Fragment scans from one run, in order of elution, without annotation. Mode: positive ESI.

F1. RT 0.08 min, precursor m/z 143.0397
60.9869/190;72.9374/180;78.9973/520;83.9300/217;84.9599/4436;97.0077/2048;102.0131/814;102.9703/662;120.0237/9999;120.9809/235;143.0400/171

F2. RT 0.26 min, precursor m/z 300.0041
62.9822/1963;102.9694/329;120.0032/2096;150.9355/434;153.9792/2418;162.0492/584;164.0297/9999;171.9903/1252;191.8013/426;198.0054/3652;211.0007/934;216.0168/831;229.0102/668;231.2558/467;241.1766/409;255.0264/1858

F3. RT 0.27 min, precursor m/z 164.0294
62.9822/9999;100.0243/148;120.0034/7734;121.0070/109;164.0296/4087

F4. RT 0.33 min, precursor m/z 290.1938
85.0646/559;85.0938/630;102.0913/1171;106.0676/946;131.0669/577;132.0634/2890;136.0898/539;142.8214/576;145.8546/564;146.0983/2973;172.0945/746;190.1049/5024;273.0244/642;290.1942/9999

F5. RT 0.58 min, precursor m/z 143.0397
60.9581/173;60.9869/249;78.9973/538;84.9599/3193;97.0077/2212;102.0131/720;102.9703/559;118.9674/162;120.0237/9999;120.9811/174;143.0397/181

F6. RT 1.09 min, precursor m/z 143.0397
60.9870/271;78.9972/698;84.9599/3979;97.0077/2300;102.0130/817;102.9704/649;120.0237/9999;120.9809/190;121.0273/140;143.0395/209

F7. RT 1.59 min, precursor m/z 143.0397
60.9582/163;60.9868/243;78.9973/569;79.0182/168;84.9599/3623;97.0077/2419;102.0131/828;102.9704/589;120.0237/9999;120.9810/158;121.0274/111;143.0399/138

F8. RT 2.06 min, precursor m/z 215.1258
84.9596/827;102.9703/696;133.9269/1338;151.9375/1615;157.0265/1470;215.1258/9999

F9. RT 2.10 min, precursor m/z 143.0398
60.9581/258;60.9869/345;78.9972/663;79.0180/308;84.9599/2617;88.0232/132;97.0077/2383;102.0130/834;102.9703/392;120.0237/9999;120.9810/188;121.0271/135;143.0400/220

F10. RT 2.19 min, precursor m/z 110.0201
53.9862/287;67.0551/433;77.9992/1842;81.0704/464;82.0653/540;87.0042/9999;96.0098/498

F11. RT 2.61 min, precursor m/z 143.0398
60.9582/325;60.9869/200;78.9973/518;79.0182/529;84.9599/1532;88.0231/228;97.0077/2386;102.0131/776;102.9703/239;120.0237/9999;121.0270/136;143.0394/194

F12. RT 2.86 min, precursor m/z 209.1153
62.9586/309;64.0574/276;84.9600/9999;85.9634/1210;102.9704/768;107.9712/314;125.9864/573;143.9969/1706;149.0600/697;185.9277/320;209.1156/4133

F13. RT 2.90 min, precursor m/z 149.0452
73.0474/1009;75.0266/763;88.8809/540;89.9405/814;91.0578/3205;93.0371/2644;97.0075/811;107.0860/923;107.9509/2844;120.0243/636;121.0288/1072;122.0202/983;125.9615/3049;130.0290/909;130.9671/2252;149.0449/9999

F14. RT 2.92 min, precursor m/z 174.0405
67.0789/294;92.9001/371;99.0028/337;122.0193/2484;132.0035/574;132.0811/790;133.9267/560;149.9801/340;150.0141/2780;150.9740/752;151.0249/2966;151.9390/542;159.1047/431;168.9845/2325;169.0352/9999;170.0352/443

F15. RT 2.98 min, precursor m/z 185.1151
60.9582/292;84.9599/9999;102.9704/2080;120.9647/212;121.0157/231;125.0989/183;125.9865/372;143.9973/1399;162.0072/850;185.1151/6962

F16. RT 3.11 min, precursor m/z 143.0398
60.9582/456;60.9869/255;70.0129/132;78.9973/652;79.0182/776;84.9599/1357;88.0233/326;97.0078/2248;102.0131/715;102.9705/292;120.0238/9999;121.0271/128;143.0402/168

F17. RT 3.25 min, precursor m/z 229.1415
53.0307/447;139.8461/563;148.9676/541;165.0880/620;229.1414/9999

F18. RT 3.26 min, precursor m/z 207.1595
84.9599/9999;102.9704/1492;120.9808/341;125.9864/1540;143.9971/2224;149.0603/243;184.9692/265

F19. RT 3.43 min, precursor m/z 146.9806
55.9683/228;64.9277/1538;64.9553/682;70.9914/304;90.9091/263;97.0078/1942;102.9895/509;105.9543/625;119.0861/344;121.9659/298;122.0196/2575;123.0227/1334;123.9646/9999;124.0151/7870;128.9511/504;130.0290/1598;142.0256/585;146.9800/352

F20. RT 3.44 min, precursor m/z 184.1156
60.9582/4013;61.0110/601;61.0560/357;72.0176/276;72.9373/318;72.9773/276;77.0057/481;79.0213/1716;81.0702/2084;84.9600/9999;93.0370/650;95.0160/2800;101.9845/1434;102.9705/1208;118.9675/590;119.0423/340;119.9952/500;120.9654/627;138.0056/370;143.9972/1474;161.0996/2077;162.0074/474

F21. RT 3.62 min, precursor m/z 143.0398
56.9652/127;60.9581/635;60.9870/249;70.0129/311;78.9973/512;79.0181/1615;84.9599/1030;88.0234/589;97.0077/2459;102.0131/826;102.9703/156;120.0237/9999;121.0272/101;143.0400/218

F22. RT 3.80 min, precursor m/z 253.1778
64.9359/731;81.9409/618;188.9211/1294;253.1772/9999

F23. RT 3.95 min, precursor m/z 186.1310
61.0109/3072;77.0057/1655;79.0211/3783;84.9598/8912;84.9647/1939;88.0217/2954;93.0368/3908;95.0158/2922;103.9890/1551;163.1149/9999;172.9917/1582

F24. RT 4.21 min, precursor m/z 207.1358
84.9599/9999;102.9704/1295;120.9807/390;125.9863/1521;143.9971/2357;149.0598/226;162.0074/216;207.1367/237

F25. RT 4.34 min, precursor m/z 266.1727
53.9881/481;54.2612/469;55.5256/539;57.4824/508;61.3213/516;71.3341/648;105.2535/611;266.1724/9999

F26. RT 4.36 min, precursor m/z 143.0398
56.9653/181;60.9582/882;60.9869/284;70.0130/456;78.9972/632;79.0181/2595;84.9599/1139;88.0233/1340;97.0077/2553;102.0131/770;102.9704/211;120.0237/9999;121.0279/124;143.0394/218

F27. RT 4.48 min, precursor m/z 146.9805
64.9277/2204;64.9551/167;78.9973/211;97.0077/390;105.9540/1072;105.9625/271;119.0859/182;121.9664/221;122.0193/1322;123.0224/1069;123.9645/9999;124.0151/5922;130.0286/707;142.0263/208;146.9811/229

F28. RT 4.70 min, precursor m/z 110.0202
67.0548/424;69.0451/587;70.0656/101;72.9377/135;77.9991/1352;79.0548/127;86.0066/141;87.0043/9999;88.0046/138;90.9480/181;96.0095/861;105.0037/107

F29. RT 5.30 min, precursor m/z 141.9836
56.9428/309;56.9653/531;58.9612/477;59.9308/1468;60.0449/239;60.9582/1479;60.9870/156;70.0130/1673;72.9374/1670;74.0968/177;75.1000/525;78.9973/619;79.0182/6308;88.0233/2763;90.9477/317;97.0078/1933;97.0283/144;100.9568/539;102.0131/682;113.9641/1040;116.9724/166;118.9436/166;118.9676/8041;120.0238/9999;121.0555/143;131.9744/159;139.1530/153;141.9832/157

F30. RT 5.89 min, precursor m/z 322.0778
91.0577/142;265.0193/118;266.9995/365;281.0512/1105;282.0532/242;283.0306/1322;284.0327/233;299.0616/9999;300.0621/1492

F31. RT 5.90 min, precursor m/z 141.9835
56.8983/158;56.9428/328;56.9653/451;58.9611/283;59.9307/1935;60.0449/400;60.9582/2416;60.9872/183;70.0130/1382;72.9374/1499;74.0969/201;75.1000/886;78.9974/364;79.0181/7895;88.0232/3073;90.9477/381;97.0078/1553;100.0241/253;100.9568/442;102.0131/790;113.9637/1242;118.9675/9999;120.0237/8085;129.8427/172;131.9745/222

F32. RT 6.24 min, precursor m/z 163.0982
51.9932/329;58.9060/232;71.9299/330;72.9378/1756;82.0142/1858;100.0245/9989;105.0339/1189;107.0859/471;113.9638/6620;114.9426/289;118.0351/3335;121.9577/1182;131.9748/1880;139.9697/464;139.9830/1326;140.0298/2744;140.9726/1617;141.0513/346;163.0979/9999

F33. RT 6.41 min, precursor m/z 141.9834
55.0546/161;56.9427/349;56.9652/1062;58.9611/462;59.9307/1684;59.9614/212;60.0448/386;60.9581/2531;70.0129/1781;72.9375/1199;74.0966/276;75.1000/849;78.9972/463;79.0181/9999;83.0858/196;88.0232/3347;90.9479/378;97.0076/965;97.0280/266;100.9568/275;102.0132/358;113.9637/526;118.9674/8813;120.0237/6132;130.9670/230

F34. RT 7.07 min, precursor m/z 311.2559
56.7398/504;59.7069/625;61.6935/589;72.7246/564;74.3735/519;74.4461/610;80.5215/520;83.8005/652;85.6516/591;91.2846/608;120.4340/646;145.7095/632;191.4501/644;246.9038/1308;248.1187/711;284.4143/805;311.2565/9999

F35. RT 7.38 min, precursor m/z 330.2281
137.0087/410;153.0033/1590;155.0193/1417;171.0142/9999;172.0143/237;221.1021/441;223.1183/1346;239.1130/3034;289.9981/228;307.2121/1549

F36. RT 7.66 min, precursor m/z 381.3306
89.0601/539;129.0480/989;145.0428/1105;291.9954/615;381.3300/9999

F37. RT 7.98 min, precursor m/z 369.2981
63.0896/486;97.0775/521;324.3230/941;369.2978/9999

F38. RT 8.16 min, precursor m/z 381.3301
82.9231/245;91.1018/268;101.0232/295;127.9757/261;129.0479/1736;145.0429/1618;363.3208/543;365.2977/322;381.3304/9999

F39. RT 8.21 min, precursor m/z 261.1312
58.0656/1001;71.0609/583;126.1592/522;136.9360/595;154.9528/582;222.0061/560;261.1310/9999

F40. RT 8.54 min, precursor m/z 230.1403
58.0655/1598;124.0866/863;148.0873/1474;156.1131/650;230.1422/9999

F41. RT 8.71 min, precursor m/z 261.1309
50.9350/307;58.0656/522;129.9775/333;261.1311/9999

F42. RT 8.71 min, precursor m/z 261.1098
122.9383/1510;169.0045/1753;229.1299/1769;261.1088/9999

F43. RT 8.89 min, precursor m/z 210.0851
59.0607/198;70.9582/242;72.9375/233;88.9686/439;111.9842/309;112.9472/225;113.9639/284;117.9598/1720;118.9598/231;119.9572/1025;125.0698/250;128.9510/9999;137.9671/282;146.9615/6318;150.0659/427;150.1031/302;151.0118/337;151.0481/1267;152.0069/1127;168.0769/435;169.9777/551;172.1188/256;210.0847/232

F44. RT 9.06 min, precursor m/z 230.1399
58.0657/1012;59.9961/537;64.8947/610;81.1083/633;148.0871/1059;230.1426/9999

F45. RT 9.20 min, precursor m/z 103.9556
58.0657/2612;60.0451/447;61.0403/1533;62.9295/9999

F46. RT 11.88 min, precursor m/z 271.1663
84.9596/1898;124.0873/1768;131.9724/1176;192.9108/2096;206.8686/2447;208.8839/9999;213.1156/1456;220.8823/1521;229.8842/1607;230.1404/2001;230.8901/2239;240.2322/1312;247.8704/2437;248.8780/6643;248.9014/1712;254.1403/1477;271.1641/2723

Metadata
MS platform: Q Exactive
Material: Sigma chemical standard mixture
Run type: standard
Method: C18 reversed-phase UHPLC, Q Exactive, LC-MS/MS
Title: ONR - Primary - Standards
Keywords: metabolomics, ONR, SEED, Standards
